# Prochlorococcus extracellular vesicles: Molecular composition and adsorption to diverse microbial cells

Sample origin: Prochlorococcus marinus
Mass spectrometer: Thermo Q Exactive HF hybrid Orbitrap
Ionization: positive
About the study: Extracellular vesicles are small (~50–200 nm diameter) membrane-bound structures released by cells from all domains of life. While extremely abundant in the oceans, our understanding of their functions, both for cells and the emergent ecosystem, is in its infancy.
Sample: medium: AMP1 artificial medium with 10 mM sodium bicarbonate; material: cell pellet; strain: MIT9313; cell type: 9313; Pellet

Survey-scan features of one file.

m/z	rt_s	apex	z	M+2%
224.087	157	2.6e5	-	-
174.103	158	6.7e5	-	-
523.163	158	6.7e5	-	-
358.207	158	6.7e5	-	-
239.139	158	6.5e5	-	-
446.259	158	5.5e5	-	-
261.121	158	5.3e5	-	-
579.415	158	5.2e5	-	-
146.117	158	5.1e5	-	-
269.070	158	4.4e5	-	-
383.056	158	4.4e5	-	-
207.113	158	3.9e5	-	-
313.187	158	3.7e5	-	-
239.085	158	3.7e5	-	-
229.154	158	3.3e5	-	-
85.065	158	3.1e5	-	-
584.229	158	3.0e5	-	-
210.160	158	2.9e5	-	-
215.089	158	2.6e5	-	-
371.363	158	2.5e5	-	-
211.144	158	2.4e5	-	-
184.170	158	2.4e5	-	-
128.107	158	2.3e5	-	-
300.192	158	1.4e5	-	-
92.037	158	1.0e5	-	-
94.546	158	9.4e4	-	-
434.986	158	6.5e4	-	-
123.117	158	5.0e5	-	-
168.113	158	4.3e5	-	-
314.181	158	4.1e5	-	-
520.086	158	3.9e5	-	-
295.101	158	3.8e5	-	-
272.295	158	3.3e5	-	-
201.440	158	3.3e5	-	-
110.060	158	3.1e5	-	-
359.045	158	2.9e5	-	-
172.087	158	2.7e5	-	-
202.924	158	2.6e5	-	-
142.123	158	2.6e5	-	-
446.070	158	2.4e5	-	-
653.333	158	2.4e5	-	-
311.096	158	2.3e5	-	-
407.374	158	2.3e5	-	-
187.144	158	2.0e5	-	-
196.144	158	9.9e4	-	-
343.068	158	8.9e4	-	-
189.114	158	8.7e4	-	-
194.084	159	2.7e5	-	-
187.108	159	1.7e5	-	-
122.006	159	1.6e5	-	-
179.054	159	1.3e5	-	-
147.055	160	6.7e5	-	-
190.098	160	4.7e5	-	-
131.118	160	4.2e5	-	-
86.061	160	3.6e5	-	-
189.053	160	3.0e5	-	-
124.041	160	2.8e5	-	-
405.200	160	2.6e5	-	-
528.124	160	2.2e5	-	-
142.119	160	2.1e5	-	-
166.045	160	2.0e5	-	-
186.221	160	1.6e5	-	-
555.051	160	1.5e5	-	-
169.097	160	1.5e5	-	-
180.045	161	3.2e5	-	-
390.003	161	2.4e5	-	-
449.071	161	1.2e5	-	-
271.104	161	1.1e5	-	-
262.112	161	5.7e4	-	-
250.051	162	3.2e5	-	-
236.073	162	1.1e5	-	-
126.092	162	1.1e5	-	-
105.066	162	5.9e4	-	-
190.107	163	5.4e5	-	-
105.043	163	4.7e5	-	-
451.026	163	2.6e5	-	-
394.012	163	1.9e5	-	-
410.000	163	1.5e5	-	-
427.977	163	1.1e5	1	-
441.109	163	1.1e5	-	-
180.035	163	9.4e4	-	-
170.117	163	9.0e4	-	-
274.112	163	8.8e4	-	-
264.091	163	8.6e4	-	-
183.072	163	7.3e4	-	-
103.087	164	5.5e5	-	-
186.944	164	2.1e5	-	-
138.055	164	9.1e4	-	-
163.033	165	5.1e5	-	-
179.126	165	2.6e5	-	-
170.154	165	1.8e5	-	-
130.061	165	1.4e5	-	-
150.074	165	1.2e5	-	-
367.094	165	1.1e5	-	-
177.077	165	1.0e5	-	-
238.065	165	9.6e4	-	-
205.063	165	9.3e4	-	-
452.147	166	2.2e5	-	-
121.076	166	1.1e5	-	-
122.097	166	9.4e4	-	-
